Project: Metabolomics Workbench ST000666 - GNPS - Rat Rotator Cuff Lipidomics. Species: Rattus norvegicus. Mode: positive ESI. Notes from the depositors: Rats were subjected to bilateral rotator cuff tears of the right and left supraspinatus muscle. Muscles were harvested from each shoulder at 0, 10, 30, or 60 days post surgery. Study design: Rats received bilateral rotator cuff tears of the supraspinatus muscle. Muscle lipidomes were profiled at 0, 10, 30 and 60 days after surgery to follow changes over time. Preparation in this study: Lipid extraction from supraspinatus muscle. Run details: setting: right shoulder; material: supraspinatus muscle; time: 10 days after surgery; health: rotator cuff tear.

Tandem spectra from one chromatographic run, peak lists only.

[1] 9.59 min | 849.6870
531.442 112
533.458 55
561.492 35
569.457 54
571.473 37
573.490 29
597.489 43
599.504 95
601.523 29
790.697 58
811.686 58
828.550 54
828.708 759
849.697 999

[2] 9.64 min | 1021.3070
59.063 30
299.061 50
355.072 66
359.030 30
429.090 92
503.108 72
957.826 322
979.803 67
979.848 27
980.278 999
1021.307 650

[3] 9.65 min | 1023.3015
59.063 45
299.064 29
355.077 27
429.090 44
503.109 47
602.597 32
957.759 36
957.825 237
979.807 56
980.282 631
1020.881 374
1021.310 999
1021.719 47
1023.304 965

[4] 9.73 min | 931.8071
59.064 21
586.491 22
849.685 36
873.697 80
909.694 85
909.767 937
931.802 999

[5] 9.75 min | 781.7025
184.073 42
239.238 27
265.255 28
465.393 28
467.410 706
493.426 999
495.440 352
521.456 460
523.471 59
549.487 413
577.521 952
766.600 40
766.693 987
781.704 102

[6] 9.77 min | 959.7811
59.064 48
643.472 10
874.698 61
923.713 234
947.713 410
956.748 9
959.785 999

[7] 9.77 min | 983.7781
874.698 113
898.695 23
901.715 25
923.714 113
947.712 223
959.690 86
959.788 999

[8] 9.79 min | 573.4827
493.425 288
571.474 999
573.487 844

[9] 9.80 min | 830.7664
493.427 275
495.442 868
519.443 769
533.458 999
535.474 224
547.474 932
559.474 266
561.488 477
571.473 457
573.489 304
575.505 973
599.505 394
792.710 308
813.700 488

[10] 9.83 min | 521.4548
163.113 31
165.091 176
175.113 20
177.093 30
191.105 31
195.036 30
201.132 21
205.124 35
219.141 38
303.230 22
371.057 48
429.374 999
521.458 947

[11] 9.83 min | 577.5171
165.090 36
211.206 22
371.057 30
401.343 23
429.373 481
521.402 29
521.456 999
577.518 744

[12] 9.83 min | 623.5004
371.054 26
429.373 318
519.823 36
521.456 624
575.694 28
577.519 999
577.595 34
623.505 625

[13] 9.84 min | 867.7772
313.272 44
521.457 149
523.473 186
543.444 67
545.457 216
569.457 355
575.505 895
577.524 119
597.493 69
599.504 37
601.523 47
603.534 45
825.703 103
842.728 999

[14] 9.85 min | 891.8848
535.473 150
559.474 68
561.488 45
573.490 20
575.504 144
583.471 46
607.482 33
609.487 29
621.489 40
623.505 56
842.723 60
863.712 62
867.719 100
880.743 999

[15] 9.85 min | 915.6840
535.475 35
559.473 11
561.482 9
575.500 24
578.519 9
623.494 10
842.728 17
863.715 17
867.686 8
867.729 17
880.739 299
891.687 225
891.775 33
915.689 999

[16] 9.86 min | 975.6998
597.492 33
599.513 32
873.707 23
880.746 129
891.686 70
891.741 27
915.689 897
939.703 999

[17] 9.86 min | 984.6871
597.491 28
880.742 35
891.686 28
899.713 228
915.685 211
939.697 219
939.807 24
974.733 26
975.730 999
984.693 199

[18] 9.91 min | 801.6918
184.073 74
481.423 178
507.442 266
509.458 202
521.458 174
523.477 119
535.473 212
545.454 70
549.490 93
563.505 97
577.521 76
780.554 292
780.708 999
801.698 537

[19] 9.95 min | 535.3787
147.115 65
169.091 58
181.084 51
197.082 999
199.073 89
211.096 55
237.110 54
299.163 191
353.242 107
367.232 61
381.240 74
399.250 645
399.294 63
535.380 835

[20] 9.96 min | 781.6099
184.075 26
197.082 67
508.454 29
524.475 31
547.475 37
552.504 21
573.423 22
573.489 999
591.445 45
591.497 48
645.477 24
645.496 27
645.646 30
645.690 23

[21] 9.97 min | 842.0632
184.075 44
509.457 405
519.443 27
533.457 240
535.477 47
547.473 257
549.486 66
561.491 258
573.497 36
575.507 208
589.522 40
784.580 134
806.576 190
806.726 999

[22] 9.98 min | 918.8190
313.276 71
549.489 708
573.490 271
575.506 578
595.477 65
597.489 153
599.505 76
617.516 44
621.488 388
623.507 169
649.519 68
877.730 148
894.760 999
918.810 100

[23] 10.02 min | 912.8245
59.064 32
599.502 58
621.485 114
901.729 999

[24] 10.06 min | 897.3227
261.222 33
263.238 39
337.275 40
575.504 74
597.488 372
599.503 999
600.510 107
601.519 410
602.523 28
623.505 45
625.521 30
861.737 55
879.745 566
880.749 63

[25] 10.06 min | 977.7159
598.493 24
599.500 105
600.509 126
601.513 202
602.524 43
603.526 48
881.748 67
898.778 59
917.702 999

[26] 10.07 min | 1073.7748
195.036 148
599.504 30
600.507 30
601.510 41
917.697 249
977.755 999
1073.767 90

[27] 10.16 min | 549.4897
163.112 37
165.091 174
177.089 25
191.107 38
219.138 22
264.268 94
265.272 95
303.231 20
401.337 26
429.372 999
531.533 30
549.491 910

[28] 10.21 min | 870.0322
263.238 26
265.255 23
561.490 848
563.505 999
573.492 88
575.506 294
587.503 272
589.521 116
601.521 824
603.541 31
843.747 85
860.772 737

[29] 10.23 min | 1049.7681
195.035 198
939.813 340
954.763 22
955.768 999
1049.774 123

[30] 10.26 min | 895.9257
263.237 41
573.486 21
575.504 26
587.505 455
589.520 999
591.537 29
599.506 435
601.521 430
603.539 25
613.522 24
615.542 21
869.763 86
886.790 62

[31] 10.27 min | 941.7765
59.063 44
265.254 27
293.228 22
311.239 42
313.273 29
339.292 26
575.506 46
577.521 999
601.524 43
603.539 25
623.506 311
649.521 331
905.766 65
922.785 243

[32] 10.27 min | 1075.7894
195.036 159
577.519 213
623.506 69
649.520 68
922.788 49
941.779 999
1075.789 123

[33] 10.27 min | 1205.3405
195.037 153
281.050 24
355.071 40
429.087 34
430.090 37
431.086 28
577.520 160
623.507 59
649.517 72
922.792 60
941.767 874
1075.719 25
1075.785 177
1205.334 999

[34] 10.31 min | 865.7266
59.064 22
549.487 117
551.506 336
562.488 27
563.503 25
564.503 31
565.517 23
575.506 870
577.526 121
590.515 27
603.544 61
604.529 24
863.779 999
865.733 665

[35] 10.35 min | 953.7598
337.276 35
339.291 41
601.521 380
603.537 449
604.537 39
605.543 44
629.553 156
649.523 133
651.536 694
653.550 457
654.549 51
933.792 347
936.803 77
950.822 999

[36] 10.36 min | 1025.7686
195.036 970
575.506 106
629.554 152
651.540 116
653.552 287
655.569 113
933.791 65
950.819 116
953.763 109
953.827 402
957.802 115
974.825 999
1000.840 850
1025.774 325

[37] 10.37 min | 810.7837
184.073 33
523.474 31
537.489 523
551.504 252
565.520 37
575.505 999

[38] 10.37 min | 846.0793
184.076 22
313.269 33
509.456 37
523.473 59
537.489 999
551.504 615
565.525 144
575.506 675
810.597 148
810.635 53
810.756 799
831.584 20
831.746 306

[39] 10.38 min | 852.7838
537.489 610
551.504 360
553.511 77
554.513 97
555.522 60
575.505 446
577.513 232
578.518 191
579.516 135
810.594 171
810.756 459
831.744 189
845.759 106
852.783 999

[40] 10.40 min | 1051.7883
195.036 576
588.548 20
915.810 211
932.779 26
933.787 999
1051.787 260

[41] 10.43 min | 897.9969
263.238 24
265.256 26
575.504 95
589.522 999
591.537 752
599.504 27
600.510 78
601.523 751
603.537 201
615.537 85
617.552 27
871.777 56
880.757 30
888.800 473

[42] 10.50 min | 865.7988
59.064 39
239.237 45
265.253 38
313.273 20
549.487 56
551.504 529
577.519 999
579.533 24
605.550 34
865.794 452

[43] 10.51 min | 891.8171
59.064 92
239.238 15
265.254 31
575.504 32
577.519 527
579.532 18
591.527 23
592.532 24
593.542 18
594.545 14
603.534 361
604.532 15
605.549 18
891.813 999

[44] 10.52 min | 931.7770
577.518 9
599.502 50
601.521 50
603.535 10
613.521 5
615.537 62
617.553 125
627.534 12
647.501 7
897.788 28
914.820 115
928.828 6
931.773 999

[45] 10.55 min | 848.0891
339.287 29
341.309 52
573.482 48
579.535 289
587.539 55
618.021 21
625.517 135
627.535 420
653.553 297
829.728 999

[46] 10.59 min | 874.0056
369.352 999
574.494 34
575.504 84
576.509 122
599.506 46
600.508 79
602.523 22
603.536 456
673.596 21
690.620 188
856.732 28
856.770 34

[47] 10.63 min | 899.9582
265.253 30
575.504 151
577.522 139
589.520 155
591.536 999
593.552 224
600.508 47
601.521 41
602.525 71
603.537 579
605.549 43
617.551 284
882.768 34
890.816 154

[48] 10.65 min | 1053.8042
195.036 172
263.238 30
599.502 193
601.520 708
603.536 426
605.548 216
627.537 453
629.551 941
631.567 999
633.586 37
655.565 65
911.812 147
928.840 97
1053.801 187

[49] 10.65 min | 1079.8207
195.036 999
601.520 94
603.534 42
627.539 65
629.553 142
631.567 162
895.769 32
1053.801 179
1053.936 32
1079.823 611

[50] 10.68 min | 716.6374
369.352 459
601.518 75
605.547 381
629.549 371
631.565 999
716.637 147

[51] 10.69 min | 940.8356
593.553 32
619.567 150
625.521 38
627.534 19
639.536 33
641.550 32
653.551 23
858.763 28
923.811 60
933.791 845
940.829 999

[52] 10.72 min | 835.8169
369.354 999
537.524 430
538.528 774
551.505 123
561.525 428
562.528 881
563.539 141
564.545 99
575.508 85
576.508 208
579.535 138
617.549 569
666.621 162
818.771 171

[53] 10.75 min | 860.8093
369.351 269
537.523 182
561.525 639
563.540 892
575.503 186
577.515 36
587.541 816
589.556 60
601.521 106
692.637 83
834.604 89
834.788 121
843.779 231
860.802 999

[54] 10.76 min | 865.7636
369.352 65
537.525 77
561.523 453
563.540 760
566.524 64
575.504 143
578.527 54
587.540 620
589.558 58
592.538 58
601.524 94
843.782 174
860.794 906
865.771 999

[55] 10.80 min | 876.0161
161.133 28
243.211 25
287.273 22
369.353 999
575.504 78
576.507 205
577.519 75
578.523 121
579.535 88
601.520 73
602.526 133
608.571 202
718.654 252
858.766 29

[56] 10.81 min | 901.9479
599.504 88
600.507 153
601.520 297
602.524 581
603.535 200
604.539 397
627.536 25
882.769 37
883.779 999
884.784 141
899.783 827
899.890 44

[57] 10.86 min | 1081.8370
195.036 109
935.804 163
946.866 999

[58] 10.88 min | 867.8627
253.253 27
565.520 29
566.524 53
578.708 23
579.534 827
580.538 999
593.551 28
594.555 59
865.072 34

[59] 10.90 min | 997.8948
59.064 35
599.503 266
601.518 91
607.568 195
629.553 37
655.566 359
657.585 140
659.598 573
661.612 55
683.598 53
871.773 77
939.839 247
956.868 999
997.895 689

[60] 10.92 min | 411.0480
195.036 66
217.018 999
369.352 25
371.056 68
371.360 415
411.048 135

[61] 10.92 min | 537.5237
57.073 20
71.088 15
85.103 14
195.036 15
217.018 438
329.006 11
371.054 28
371.357 125
411.050 83
537.525 999

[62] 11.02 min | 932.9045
549.490 24
575.506 272
577.521 117
603.536 669
605.552 642
607.568 62
631.568 999
633.583 986
635.599 533
659.600 420
661.615 46
915.842 88
921.863 71
929.915 54

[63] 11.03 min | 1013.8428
599.504 71
601.520 15
603.533 13
605.553 16
631.568 19
633.584 22
671.597 22
673.614 135
820.048 14
885.798 28
932.866 15
953.855 51
970.877 579
1013.853 999

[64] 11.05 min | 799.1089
217.018 607
369.353 375
393.036 31
411.047 999
587.061 71
605.075 328
631.566 39
659.600 214
720.573 35
720.667 139
781.082 33
799.106 133

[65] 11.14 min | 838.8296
369.353 43
383.293 39
537.525 144
551.503 90
565.555 847
579.534 55
661.598 215
751.542 23
751.638 999
821.799 103
838.820 308

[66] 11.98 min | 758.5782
184.074 206
389.341 20
390.344 11
756.173 8
758.573 999

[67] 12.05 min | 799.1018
217.018 586
393.037 27
411.048 999
587.058 103
605.075 352
781.083 41
799.107 184

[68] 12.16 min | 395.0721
140.987 62
158.998 38
201.045 938
219.055 765
226.988 34
250.993 29
261.105 36
269.005 41
311.015 23
312.018 26
335.053 36
353.063 35
395.074 999

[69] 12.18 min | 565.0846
195.036 243
268.950 27
310.997 52
329.008 142
353.044 24
371.055 999
565.084 74

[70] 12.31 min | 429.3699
149.096 23
163.112 44
165.091 211
177.091 24
191.107 23
193.057 22
195.036 264
205.122 29
235.067 47
268.951 26
310.998 36
329.008 86
371.055 559
429.373 999

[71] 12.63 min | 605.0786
217.018 999
411.047 921
429.045 36
587.054 59
605.071 124

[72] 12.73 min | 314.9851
172.864 196
184.978 200
198.876 101
212.907 230
230.913 112
232.992 428
242.190 106
254.955 85
254.976 268
254.999 309
256.963 225
274.971 635
284.960 95
314.986 999

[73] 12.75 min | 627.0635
217.018 156
239.000 999
314.999 33
393.037 393
433.029 692
609.047 430
627.057 185

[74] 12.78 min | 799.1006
217.018 594
393.037 29
411.047 999
587.054 141
605.075 394
759.573 98
781.087 49
799.102 201

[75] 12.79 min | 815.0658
217.018 140
324.908 23
342.917 28
411.047 238
427.010 326
445.022 313
587.056 45
603.030 999
605.077 96
621.040 892
797.059 691
799.104 62
815.069 516

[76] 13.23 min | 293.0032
146.873 999
148.889 717
166.899 57
208.895 50
232.984 527
235.070 46
250.903 56
250.994 625
251.152 64
256.964 58
269.004 793
274.977 69
287.013 116
293.006 242

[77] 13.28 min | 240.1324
85.041 134
98.975 131
127.088 179
155.090 72
158.013 376
159.033 146
176.023 87
177.008 81
177.044 130
195.034 169
195.121 68
198.090 215
199.032 71
240.136 999

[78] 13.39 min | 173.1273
54.941 80
69.964 91
71.942 138
73.046 23
89.036 154
98.988 135
112.921 58
130.933 109
131.084 217
131.963 343
149.969 66
154.938 135
154.978 726
173.129 999

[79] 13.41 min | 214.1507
85.041 131
127.086 141
155.081 438
160.035 88
172.145 85
172.946 115
172.989 95
177.977 107
178.046 83
197.107 84
197.129 999
201.115 184
201.135 74
201.159 542

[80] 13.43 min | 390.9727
146.872 72
149.023 413
167.034 71
172.943 125
195.037 260
196.038 194
197.040 167
214.952 140
216.972 72
232.966 170
256.965 227
274.976 999
292.988 375
390.976 247

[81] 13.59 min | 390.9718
146.872 132
149.023 999
195.036 638
196.040 388
197.041 410
214.954 233
232.965 386
250.996 118
269.007 144
304.863 170
322.873 221
324.890 199
373.061 250
390.972 993

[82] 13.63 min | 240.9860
71.954 43
98.976 999
116.986 43
140.002 505
158.012 70
158.997 173
159.032 178
177.007 107
177.044 86
180.978 87
181.029 87
200.024 63
200.060 131
239.141 61

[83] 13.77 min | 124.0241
64.930 75
82.996 84
101.005 93
101.011 407
111.000 999
119.013 50
124.020 52

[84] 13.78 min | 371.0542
59.063 53
116.968 72
134.977 37
159.018 38
178.033 35
184.856 59
192.898 27
195.036 999
252.956 22
268.947 82
310.999 104
329.006 225
353.043 73
371.055 872
